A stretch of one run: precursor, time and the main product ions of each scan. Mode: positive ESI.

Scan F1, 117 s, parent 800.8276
productMz: [261.122, 280.096, 281.098, 282.093, 283.105, 345.075, 363.085, 410.153, 410.656, 540.212, 540.714, 541.211, 541.717, 605.194]
i: [3, 100, 6, 2, 12, 18, 10, 10, 5, 25, 17, 10, 2, 7]

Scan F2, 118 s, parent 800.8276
productMz: [280.096, 281.099, 282.095, 283.105, 345.075, 346.081, 363.086, 410.154, 410.656, 540.213, 540.714, 541.212, 605.192]
i: [100, 6, 3, 11, 11, 2, 8, 11, 7, 26, 15, 7, 4]

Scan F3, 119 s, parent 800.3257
productMz: [280.096, 281.099, 282.093, 283.105, 345.075, 363.086, 410.155, 410.656, 540.212, 540.712, 541.215, 605.192]
i: [100, 7, 3, 6, 9, 4, 6, 3, 17, 12, 4, 2]

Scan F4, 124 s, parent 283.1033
productMz: [173.083, 283.104]
i: [5, 100]

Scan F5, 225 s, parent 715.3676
productMz: [84.959, 249.091, 267.102, 285.111, 291.145, 295.096, 296.098, 313.107, 314.110, 331.117, 332.121, 505.233, 506.235, 523.243, 524.246]
i: [3, 5, 3, 3, 23, 74, 10, 100, 14, 67, 9, 66, 18, 26, 5]

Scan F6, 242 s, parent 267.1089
productMz: [247.109, 256.115, 256.616, 267.111]
i: [4, 13, 4, 100]

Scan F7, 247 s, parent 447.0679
productMz: [375.116, 447.069]
i: [5, 100]

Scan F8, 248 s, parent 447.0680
productMz: [375.117, 447.070]
i: [5, 100]

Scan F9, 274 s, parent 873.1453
productMz: [290.063, 375.116, 411.093, 447.069, 448.072, 449.066, 450.070, 451.064]
i: [3, 11, 4, 100, 18, 59, 9, 5]

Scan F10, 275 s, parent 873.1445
productMz: [290.063, 375.116, 389.111, 411.092, 447.068, 448.072, 449.066, 450.070, 451.063]
i: [4, 11, 2, 5, 100, 18, 59, 8, 6]

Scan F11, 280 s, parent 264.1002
productMz: [70.065, 91.054, 98.058, 120.080, 138.056, 160.051, 169.057, 199.063, 245.127, 262.097, 264.101]
i: [7, 13, 5, 11, 7, 8, 7, 9, 8, 12, 100]

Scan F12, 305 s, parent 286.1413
productMz: [130.064, 131.068, 267.113, 284.139, 286.142]
i: [100, 14, 5, 12, 75]

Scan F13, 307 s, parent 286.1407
productMz: [130.064, 131.068, 267.112, 284.139, 286.141]
i: [80, 13, 5, 10, 100]

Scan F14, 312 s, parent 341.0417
productMz: [123.066, 187.097, 215.093, 216.100, 231.087, 244.095, 259.085, 297.015, 323.013, 324.015, 325.012, 326.016, 339.045, 341.043]
i: [33, 5, 9, 13, 11, 4, 6, 6, 29, 7, 54, 9, 52, 100]

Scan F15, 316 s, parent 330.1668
productMz: [86.096, 158.085, 199.107, 286.141, 287.144]
i: [6, 5, 20, 100, 15]

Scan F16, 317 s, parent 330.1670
productMz: [86.096, 199.107, 286.141, 287.144]
i: [4, 19, 100, 20]

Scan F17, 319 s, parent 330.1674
productMz: [86.096, 158.084, 199.107, 217.097, 285.092, 286.141, 287.144]
i: [8, 11, 25, 8, 5, 100, 17]

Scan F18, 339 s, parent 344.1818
productMz: [148.039, 149.046, 150.054, 159.044, 163.038, 175.062, 176.046, 181.004, 195.020, 222.032, 223.014, 258.007, 258.992, 276.019, 286.002, 329.044, 330.030, 344.183]
i: [19, 18, 31, 3, 4, 20, 44, 7, 8, 9, 7, 5, 35, 100, 16, 11, 5, 26]

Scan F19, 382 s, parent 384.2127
productMz: [70.065, 248.162, 267.133, 382.198, 384.214]
i: [6, 3, 3, 4, 100]

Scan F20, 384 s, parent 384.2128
productMz: [70.064, 255.113, 267.132, 382.198, 384.214]
i: [22, 11, 18, 10, 100]

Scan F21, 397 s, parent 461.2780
productMz: [107.049, 168.080, 172.112, 182.096, 183.103, 198.127, 199.130, 461.279]
i: [5, 5, 7, 7, 9, 100, 13, 43]

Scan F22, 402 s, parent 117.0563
productMz: [89.038, 90.045, 91.049, 115.053, 117.056]
i: [48, 28, 3, 3, 100]

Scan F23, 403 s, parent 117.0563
productMz: [89.038, 90.045, 115.055, 117.056]
i: [49, 31, 3, 100]

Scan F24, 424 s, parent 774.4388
productMz: [155.996, 185.059, 187.038, 227.117, 229.154, 231.029, 242.106, 255.112, 256.115, 260.116, 273.039, 283.107, 284.114, 291.049, 359.148, 401.159, 402.162, 419.170, 511.254, 529.278, 530.282, 531.284]
i: [10, 5, 8, 8, 5, 14, 6, 28, 6, 6, 56, 13, 7, 14, 9, 64, 13, 5, 10, 100, 29, 5]

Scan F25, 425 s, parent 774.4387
productMz: [155.996, 185.060, 187.038, 227.117, 229.154, 231.028, 242.107, 255.112, 256.115, 260.116, 273.039, 283.107, 284.115, 291.050, 359.148, 401.159, 402.162, 419.170, 511.255, 529.279, 530.283, 531.284]
i: [9, 4, 7, 7, 6, 13, 6, 29, 5, 6, 52, 12, 6, 15, 8, 62, 11, 4, 9, 100, 27, 5]

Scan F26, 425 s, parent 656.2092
productMz: [246.168, 268.151, 269.154, 339.094, 375.071, 410.227, 411.048, 412.051, 412.222, 413.045, 414.050, 415.043]
i: [2, 86, 8, 10, 4, 2, 100, 17, 2, 46, 3, 4]

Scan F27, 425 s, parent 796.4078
productMz: [251.136, 305.088, 323.099, 420.152, 438.163, 505.242, 533.238, 534.238, 551.246, 552.249, 553.253]
i: [9, 2, 3, 5, 8, 2, 13, 3, 100, 30, 5]

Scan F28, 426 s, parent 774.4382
productMz: [155.996, 187.038, 227.117, 229.155, 231.028, 242.105, 255.112, 256.115, 260.116, 273.038, 283.108, 284.115, 291.049, 302.126, 359.149, 401.159, 402.162, 419.169, 511.256, 529.279, 530.282, 531.284]
i: [9, 6, 8, 5, 12, 7, 26, 5, 5, 48, 12, 5, 14, 4, 8, 60, 11, 5, 10, 100, 24, 5]

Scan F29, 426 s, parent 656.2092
productMz: [246.168, 268.151, 269.155, 339.095, 339.189, 375.071, 410.226, 411.048, 411.229, 412.052, 412.220, 413.045, 414.047, 415.045]
i: [5, 96, 10, 10, 6, 3, 32, 100, 7, 17, 4, 46, 3, 3]

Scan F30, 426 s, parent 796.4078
productMz: [251.136, 305.090, 323.100, 410.227, 420.153, 438.163, 439.166, 505.243, 533.236, 534.240, 551.246, 552.250, 553.254]
i: [9, 3, 3, 3, 7, 9, 2, 2, 14, 4, 100, 28, 5]

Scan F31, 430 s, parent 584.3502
productMz: [268.151, 269.155, 339.188, 340.192]
i: [13, 2, 100, 17]

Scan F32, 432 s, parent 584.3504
productMz: [268.151, 339.188, 340.191]
i: [13, 100, 15]

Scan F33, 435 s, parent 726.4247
productMz: [339.189, 340.193, 410.226, 411.229, 412.231]
i: [18, 3, 100, 20, 4]

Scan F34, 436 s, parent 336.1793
productMz: [155.011, 227.033, 228.159, 245.044, 268.152, 336.181]
i: [28, 93, 41, 46, 42, 100]

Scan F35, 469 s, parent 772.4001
productMz: [123.065, 206.115, 286.141, 313.166, 448.247, 696.388, 697.388, 772.403]
i: [6, 6, 5, 6, 7, 12, 6, 100]

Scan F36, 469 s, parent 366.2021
productMz: [107.048, 366.203]
i: [4, 100]

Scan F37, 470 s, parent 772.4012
productMz: [123.065, 176.103, 206.114, 241.119, 313.163, 448.245, 696.387, 772.402]
i: [6, 5, 8, 7, 7, 14, 17, 100]

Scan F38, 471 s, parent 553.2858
productMz: [83.085, 99.043, 107.049, 147.081, 167.142, 191.056, 219.050, 220.056, 233.066, 273.150, 277.113, 325.114, 326.120, 335.098, 353.109, 354.113, 400.210, 517.265, 535.276, 536.277, 553.286]
i: [3, 2, 2, 2, 13, 3, 19, 3, 11, 3, 2, 10, 9, 8, 60, 13, 4, 4, 14, 4, 100]

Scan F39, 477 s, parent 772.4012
productMz: [122.057, 123.065, 176.104, 206.115, 241.120, 286.141, 313.164, 345.155, 408.214, 448.245, 476.242, 503.262, 696.388, 697.390, 698.401, 772.401]
i: [4, 6, 7, 10, 5, 10, 12, 7, 5, 19, 6, 4, 12, 6, 7, 100]

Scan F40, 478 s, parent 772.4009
productMz: [122.057, 123.065, 176.104, 206.114, 241.120, 286.141, 313.165, 345.157, 448.245, 476.240, 503.266, 696.388, 697.390, 698.397, 772.403]
i: [5, 10, 7, 9, 5, 6, 10, 4, 22, 6, 5, 11, 6, 8, 100]

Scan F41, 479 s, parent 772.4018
productMz: [123.065, 176.104, 206.114, 241.120, 286.142, 313.165, 345.157, 408.214, 448.246, 476.242, 503.264, 696.386, 697.386, 698.400, 772.402]
i: [6, 7, 8, 6, 6, 10, 5, 6, 23, 5, 5, 15, 5, 9, 100]

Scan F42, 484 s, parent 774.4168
productMz: [122.057, 123.064, 176.104, 206.115, 241.118, 313.164, 314.171, 392.217, 408.214, 448.245, 449.248, 476.240, 696.386, 697.390, 698.399, 699.407, 756.410, 772.403, 774.415]
i: [4, 7, 7, 9, 5, 8, 5, 5, 13, 43, 10, 8, 18, 10, 16, 6, 6, 84, 100]

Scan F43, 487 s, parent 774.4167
productMz: [122.057, 123.065, 176.104, 206.114, 273.146, 286.142, 313.165, 408.215, 448.245, 449.250, 476.240, 477.244, 532.267, 680.391, 696.387, 697.388, 698.405, 699.408, 756.411, 757.412, 772.403, 774.416]
i: [4, 7, 5, 8, 5, 5, 7, 11, 43, 12, 9, 3, 4, 6, 17, 11, 18, 7, 6, 4, 77, 100]

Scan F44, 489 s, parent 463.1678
productMz: [256.074, 281.084, 282.086, 314.063, 315.069, 330.057, 331.065, 332.068, 346.089, 347.093, 463.168]
i: [4, 27, 6, 24, 8, 8, 26, 6, 100, 22, 19]

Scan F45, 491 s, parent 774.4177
productMz: [122.056, 123.065, 176.104, 206.114, 241.118, 313.163, 392.219, 408.214, 448.245, 449.251, 696.386, 697.390, 698.402, 699.408, 756.409, 772.403, 774.417]
i: [5, 11, 6, 13, 7, 11, 8, 17, 30, 8, 11, 6, 20, 10, 5, 68, 100]

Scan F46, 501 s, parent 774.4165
productMz: [122.057, 123.064, 176.105, 206.114, 286.142, 313.163, 392.218, 406.235, 408.215, 448.247, 449.248, 696.385, 697.389, 698.401, 699.403, 772.402, 774.416]
i: [5, 9, 7, 9, 4, 10, 12, 8, 14, 24, 6, 18, 10, 20, 9, 90, 100]

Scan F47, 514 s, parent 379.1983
productMz: [106.041, 108.038, 135.117, 152.047, 153.126, 154.044, 163.064, 182.153, 200.164, 209.068, 210.149, 211.065, 228.159, 229.163]
i: [56, 10, 7, 58, 20, 10, 7, 15, 16, 24, 11, 5, 100, 11]

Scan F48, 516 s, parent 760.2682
productMz: [228.159, 285.182, 293.121, 350.205, 355.092, 378.199, 379.201, 383.075, 421.242, 422.246, 449.243, 516.280, 517.284, 552.259, 681.397, 688.318, 757.412, 757.764, 758.264, 758.418, 758.762, 760.270]
i: [8, 7, 3, 7, 2, 3, 3, 3, 45, 7, 5, 17, 5, 6, 3, 3, 7, 3, 6, 5, 7, 100]

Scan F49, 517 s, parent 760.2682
productMz: [228.159, 285.182, 293.125, 350.204, 378.201, 379.200, 421.243, 422.245, 516.280, 552.256, 757.414, 758.255, 758.414, 758.761, 760.269]
i: [5, 6, 4, 7, 4, 3, 43, 8, 17, 6, 12, 4, 9, 7, 100]

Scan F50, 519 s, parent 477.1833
productMz: [270.091, 281.083, 282.087, 285.113, 314.063, 315.069, 318.094, 330.056, 331.066, 332.070, 346.089, 347.092, 348.091, 477.183]
i: [4, 34, 8, 4, 22, 11, 3, 9, 28, 6, 100, 27, 5, 21]

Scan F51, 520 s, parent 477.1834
productMz: [256.079, 270.092, 281.083, 282.086, 314.063, 315.070, 317.085, 318.095, 330.058, 331.065, 332.069, 346.090, 347.093, 348.091, 477.184]
i: [3, 3, 32, 7, 26, 11, 2, 4, 9, 28, 6, 100, 20, 4, 21]

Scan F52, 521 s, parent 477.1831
productMz: [256.076, 270.092, 281.083, 282.086, 285.113, 303.071, 314.063, 315.067, 317.088, 318.093, 330.058, 331.065, 332.068, 346.089, 347.093, 348.091, 477.183]
i: [4, 4, 35, 8, 2, 4, 32, 10, 2, 5, 11, 34, 7, 100, 23, 3, 20]

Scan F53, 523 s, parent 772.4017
productMz: [286.141, 382.201, 408.216, 696.385, 697.393, 728.412, 729.417, 770.387, 772.403]
i: [3, 5, 5, 13, 6, 9, 3, 3, 100]

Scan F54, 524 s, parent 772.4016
productMz: [286.141, 382.198, 408.214, 448.245, 696.387, 697.386, 728.413, 729.416, 770.386, 772.401]
i: [3, 5, 5, 3, 15, 6, 12, 5, 5, 100]

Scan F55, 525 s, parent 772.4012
productMz: [286.142, 382.199, 408.213, 696.387, 697.393, 728.413, 729.413, 772.402]
i: [3, 5, 6, 15, 5, 10, 4, 100]

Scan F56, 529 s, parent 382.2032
productMz: [180.048, 198.059, 292.173, 310.184, 311.186, 364.194, 382.205]
i: [8, 5, 21, 55, 12, 7, 100]

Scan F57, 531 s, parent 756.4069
productMz: [176.104, 206.114, 228.159, 285.181, 314.172, 356.217, 399.090, 406.237, 432.250, 448.246, 449.251, 476.241, 477.243, 527.149, 662.380, 680.394, 681.396, 682.406, 738.402, 754.303, 754.392, 756.408]
i: [4, 3, 9, 7, 3, 5, 4, 3, 4, 44, 10, 26, 6, 4, 3, 11, 6, 4, 4, 6, 8, 100]

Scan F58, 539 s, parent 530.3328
productMz: [125.071, 167.117, 167.142, 195.112, 196.115, 320.171, 530.333]
i: [5, 12, 6, 100, 11, 8, 79]

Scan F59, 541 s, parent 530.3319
productMz: [125.070, 167.117, 167.142, 195.112, 196.114, 280.140, 320.169, 530.332]
i: [5, 12, 11, 100, 11, 5, 12, 77]

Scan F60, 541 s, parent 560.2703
productMz: [83.085, 97.100, 167.142, 188.055, 190.072, 232.081, 242.068, 244.083, 260.080, 262.092, 356.207, 357.210, 410.218, 428.228, 429.231, 560.271]
i: [4, 3, 29, 6, 7, 6, 4, 6, 7, 8, 74, 16, 13, 100, 25, 14]

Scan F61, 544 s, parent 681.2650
productMz: [115.086, 143.081, 153.127, 182.153, 200.164, 210.149, 228.159, 229.162, 294.029, 299.196, 300.200, 312.039, 314.037, 365.066, 370.233, 383.077, 385.074, 454.113, 455.117, 456.111, 663.255, 681.265]
i: [21, 13, 16, 8, 19, 7, 100, 10, 13, 46, 7, 39, 21, 8, 14, 34, 17, 49, 10, 23, 7, 57]

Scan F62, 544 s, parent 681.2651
productMz: [115.086, 129.066, 143.081, 153.127, 182.154, 200.164, 210.148, 228.159, 229.162, 294.029, 299.196, 312.040, 314.037, 322.024, 365.067, 370.233, 383.077, 385.075, 454.114, 455.118, 456.112, 681.266]
i: [23, 7, 17, 14, 9, 18, 8, 100, 10, 12, 37, 46, 22, 6, 11, 11, 37, 18, 41, 6, 19, 42]

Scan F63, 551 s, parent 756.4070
productMz: [123.065, 167.144, 176.103, 229.154, 241.119, 314.170, 368.187, 370.204, 408.213, 409.163, 410.165, 432.249, 448.246, 449.249, 476.240, 477.247, 680.391, 681.397, 682.398, 754.394, 756.407]
i: [5, 3, 3, 4, 4, 5, 5, 5, 3, 13, 3, 4, 18, 4, 9, 5, 94, 39, 11, 16, 100]

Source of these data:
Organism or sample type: Burkholderia
MS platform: impact
Preparation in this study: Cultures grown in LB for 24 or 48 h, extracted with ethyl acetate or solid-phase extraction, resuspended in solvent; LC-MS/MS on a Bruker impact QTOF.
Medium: LB
Time: 48 h
Extract: ethyl acetate
Strain: Burkholderia thailandensis E264
Project: Burkholderia trimethoprim LB
